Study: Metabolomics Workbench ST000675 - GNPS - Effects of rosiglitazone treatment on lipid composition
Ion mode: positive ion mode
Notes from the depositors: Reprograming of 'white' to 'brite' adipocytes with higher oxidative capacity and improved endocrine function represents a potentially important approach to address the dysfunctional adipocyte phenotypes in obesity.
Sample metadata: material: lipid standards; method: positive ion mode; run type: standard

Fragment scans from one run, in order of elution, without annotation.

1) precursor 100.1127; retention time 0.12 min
mz:
55.056 58.066 59.064 83.085
rel_int:
84 13 23 100

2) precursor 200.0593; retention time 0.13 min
mz:
54.994 98.974 140.007 159.003 159.030
rel_int:
5 100 26 24 100

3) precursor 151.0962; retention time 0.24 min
mz:
77.037 79.055 89.057 134.090
rel_int:
10 5 100 72

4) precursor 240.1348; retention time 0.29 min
mz:
85.043 127.087 133.092 180.980 195.124 198.945 240.132
rel_int:
23 53 5 35 24 6 100

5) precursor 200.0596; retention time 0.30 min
mz:
54.986 71.952 98.972 139.994 158.991 159.020
rel_int:
13 4 100 25 7 13

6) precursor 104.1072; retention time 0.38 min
mz:
58.067 59.074 60.082 104.104
rel_int:
17 1 23 100

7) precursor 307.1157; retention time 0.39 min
mz:
135.009 164.919 225.110 246.920 247.017 247.102 307.113
rel_int:
2 15 23 13 8 17 100

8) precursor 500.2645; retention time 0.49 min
mz:
105.071 121.065 267.122 281.098 387.182 483.352 500.269
rel_int:
18 12 7 4 100 8 42

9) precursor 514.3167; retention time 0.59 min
mz:
83.088 100.113 107.085 119.086 128.075 135.078 281.144 295.117 409.155 415.211 512.683 514.316
rel_int:
2 12 1 6 1 1 1 1 1 11 1 100

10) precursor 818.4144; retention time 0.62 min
mz:
119.085 135.080 387.181 404.208 415.211 432.237 818.415
rel_int:
14 6 26 12 100 60 29

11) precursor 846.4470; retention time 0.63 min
mz:
119.086 281.140 415.211 432.236 846.443
rel_int:
12 8 100 49 28

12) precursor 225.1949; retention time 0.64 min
mz:
55.059 61.044 104.995 109.101 124.028 143.116 165.069 197.094 225.196
rel_int:
5 1 5 4 4 16 8 10 100

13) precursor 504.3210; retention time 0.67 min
mz:
88.071 88.112 89.119 119.087 460.179 504.324
rel_int:
1 13 11 3 11 100

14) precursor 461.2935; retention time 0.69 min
mz:
119.086 120.089 135.081 136.084 281.139 282.140 415.211 416.216
rel_int:
41 19 12 7 6 7 10 100

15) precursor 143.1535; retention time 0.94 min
mz:
59.062 60.047 84.084 101.105 102.093 125.064 143.154
rel_int:
21 14 16 20 26 1 100

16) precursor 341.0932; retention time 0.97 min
mz:
91.049 152.059 153.073 265.056 278.903 341.097
rel_int:
3 13 18 14 20 100

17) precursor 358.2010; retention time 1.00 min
mz:
98.974 165.068 228.092 247.044 256.961 341.093 358.206
rel_int:
5 8 4 12 15 100 13

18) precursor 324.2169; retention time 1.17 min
mz:
113.061 149.022 152.916 156.039 181.062 201.042 205.089 262.981 264.977 279.093 279.109 279.149 279.165
rel_int:
7 53 17 4 8 10 5 11 5 100 17 19 28

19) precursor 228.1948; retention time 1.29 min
mz:
67.059 83.088 109.105 149.054 165.086 186.120 193.160 228.192
rel_int:
5 24 7 16 26 18 37 100

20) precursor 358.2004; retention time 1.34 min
mz:
229.045 256.966 341.096
rel_int:
10 20 100

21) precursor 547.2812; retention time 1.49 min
mz:
59.064 423.014 530.405 547.282
rel_int:
7 5 5 100

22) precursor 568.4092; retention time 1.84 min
mz:
184.073 492.346 510.355 568.409
rel_int:
14 7 100 12

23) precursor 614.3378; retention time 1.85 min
mz:
104.110 327.292 451.222 473.264 496.276 532.338 552.306 554.313 554.337 614.338
rel_int:
5 4 34 53 5 100 7 7 4 87

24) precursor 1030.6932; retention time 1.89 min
mz:
104.107 510.356 532.330 532.350 776.004 1019.704 1020.706 1030.686
rel_int:
1 9 3 1 2 22 1 100

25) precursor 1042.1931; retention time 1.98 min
mz:
473.264 532.338 533.344 1042.185
rel_int:
37 100 10 23

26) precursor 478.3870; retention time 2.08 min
mz:
88.113 127.090 221.079 223.074 281.049 355.067 371.101 377.180 459.933 478.390
rel_int:
97 7 20 17 31 9 48 13 7 100

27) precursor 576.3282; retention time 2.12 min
mz:
119.085 133.065 261.110 263.124 411.190 531.271 576.333
rel_int:
30 2 2 19 20 38 100

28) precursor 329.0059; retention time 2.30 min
mz:
98.986 98.999 174.995 176.998 253.002
rel_int:
100 14 68 17 61

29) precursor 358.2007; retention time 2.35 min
mz:
152.060 165.068 196.912 228.093 229.041 256.966 341.094
rel_int:
5 5 4 5 8 10 100

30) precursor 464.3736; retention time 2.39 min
mz:
74.093 74.103 268.004 341.026 343.015 343.025 429.093 431.071 447.123
rel_int:
42 47 22 50 81 13 42 14 100

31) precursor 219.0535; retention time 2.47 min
mz:
98.976 159.034
rel_int:
100 56

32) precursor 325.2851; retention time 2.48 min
mz:
88.114 124.117 128.959 180.182 198.125 208.174 221.001 239.161 241.148 242.184 264.945 280.102 280.888 283.148 283.179 308.264 325.283
rel_int:
15 14 14 8 9 38 14 19 5 5 5 31 21 5 16 27 100

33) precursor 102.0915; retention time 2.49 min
mz:
58.068 60.047 60.085 74.098 102.093
rel_int:
8 99 14 4 100

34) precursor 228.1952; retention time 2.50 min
mz:
77.037 109.101 126.934 149.059 167.966 211.095 228.195
rel_int:
4 14 16 45 24 100 76

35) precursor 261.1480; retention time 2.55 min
mz:
71.951 96.956 98.976 99.980 138.929 139.008 140.003 140.964 140.985 141.005 141.041 148.128 156.967 158.997 159.036 159.998 160.031 160.040 161.069 191.084 201.057 220.060
rel_int:
9 7 100 19 5 12 27 7 6 20 7 7 7 27 24 30 6 21 6 24 6 17

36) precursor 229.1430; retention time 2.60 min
mz:
59.067 95.960 127.953 149.063 171.104 229.140
rel_int:
5 17 100 7 23 9

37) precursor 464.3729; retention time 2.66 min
mz:
74.098 171.136 207.026 223.063 343.014 343.033 429.091 431.087 431.101 447.090 447.115 447.126 464.377
rel_int:
44 2 3 4 16 6 38 15 7 7 41 7 100

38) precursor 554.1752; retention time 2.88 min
mz:
207.030 223.063 266.999 281.051 297.082 341.017 355.071 371.101 429.099 537.153 554.177
rel_int:
12 28 22 24 6 6 68 100 4 6 22

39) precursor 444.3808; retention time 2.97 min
mz:
59.062 217.963 399.253 444.382
rel_int:
18 6 20 100

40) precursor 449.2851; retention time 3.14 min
mz:
59.062 59.066 367.277 389.262 449.279
rel_int:
5 11 100 14 9

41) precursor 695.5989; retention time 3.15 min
mz:
351.308 580.541 695.602
rel_int:
100 13 25

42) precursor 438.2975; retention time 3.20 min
mz:
113.000 169.026 393.289 421.274 438.300
rel_int:
12 79 7 100 26

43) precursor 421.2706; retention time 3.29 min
mz:
113.001 169.026 198.958 256.962 257.001 300.985 314.010 326.037 338.961 338.980 356.084 361.048
rel_int:
11 63 7 24 100 35 38 5 5 19 10 34

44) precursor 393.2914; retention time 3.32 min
mz:
121.028 128.959 149.022 150.027 151.029 167.038 168.040 169.037 281.174 286.976 393.291
rel_int:
12 12 84 74 72 9 26 24 4 12 100

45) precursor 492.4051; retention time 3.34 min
mz:
102.129 251.055 307.109 363.174 383.025 397.079 411.098 419.208 419.239 475.264 475.295 492.406
rel_int:
59 21 49 100 14 11 18 11 43 5 85 32

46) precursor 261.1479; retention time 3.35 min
mz:
98.975 99.982 140.003 141.013 158.993 160.000 160.041 178.961 201.064
rel_int:
100 59 38 13 23 30 37 10 49

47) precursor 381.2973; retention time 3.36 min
mz:
128.948 172.938 172.947 214.987 218.943 260.951 260.966 320.986 381.294
rel_int:
16 24 44 41 5 24 17 25 100

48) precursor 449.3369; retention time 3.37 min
mz:
59.063 449.339
rel_int:
60 100

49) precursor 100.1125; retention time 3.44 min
mz:
55.058 58.072 59.065 83.087 100.114
rel_int:
95 13 5 77 100

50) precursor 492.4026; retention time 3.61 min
mz:
102.128 251.047 307.108 363.172 369.010 383.027 399.066 411.095 419.234 475.187 475.299 492.406
rel_int:
86 27 37 100 8 6 7 19 60 4 98 55

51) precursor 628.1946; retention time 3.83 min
mz:
207.030 223.063 266.998 281.051 297.080 341.019 355.070 371.101 429.089 445.120 593.164 628.192
rel_int:
9 24 21 23 8 19 93 100 18 26 8 66

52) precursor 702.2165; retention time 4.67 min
mz:
207.032 223.064 266.999 281.051 297.080 315.094 341.018 355.070 371.101 429.088 445.120 519.138 667.174 702.213
rel_int:
5 13 13 19 8 3 30 67 52 41 39 4 13 100

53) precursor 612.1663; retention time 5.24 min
mz:
207.033 223.065 267.004 281.052 297.083 299.064 355.069 595.135 612.167
rel_int:
14 20 5 100 52 8 71 18 74

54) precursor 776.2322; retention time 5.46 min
mz:
207.034 223.064 267.000 281.051 297.081 341.019 355.070 371.101 389.113 415.038 429.091 445.120 503.109 519.139 741.195 776.231
rel_int:
2 6 7 17 5 17 39 37 3 3 20 21 13 5 15 100

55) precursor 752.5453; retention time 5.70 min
mz:
100.116 653.433 717.323 752.544
rel_int:
6 1 6 100

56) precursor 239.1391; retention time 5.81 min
mz:
77.046 105.035 155.052 163.073 239.141
rel_int:
7 29 3 65 100

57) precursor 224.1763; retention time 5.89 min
mz:
59.051 63.933 77.043 78.951 107.917 119.979 122.033 122.942 123.055 123.965 149.024 150.026 163.969 164.001 177.052 178.056 182.127 182.899 183.000 207.165 208.036 224.174
rel_int:
6 8 6 7 4 7 6 23 6 4 17 13 100 7 5 23 16 5 14 6 7 65

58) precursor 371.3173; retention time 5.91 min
mz:
59.064 88.116 128.950 129.055 248.966 251.016 267.051 267.098 288.979 310.982 353.226 354.113 354.263 355.068 371.321
rel_int:
100 10 13 19 11 8 8 8 6 24 13 6 10 10 13

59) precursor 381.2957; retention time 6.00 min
mz:
69.047 172.943 216.935 240.978 260.959 276.991 280.106 320.954 381.298
rel_int:
1 13 3 1 8 1 4 1 100

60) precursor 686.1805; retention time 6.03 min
mz:
207.030 223.065 267.000 281.051 297.079 355.071 357.070 371.102 373.082 429.089 431.070 686.187
rel_int:
5 14 17 30 10 86 5 62 6 8 6 100
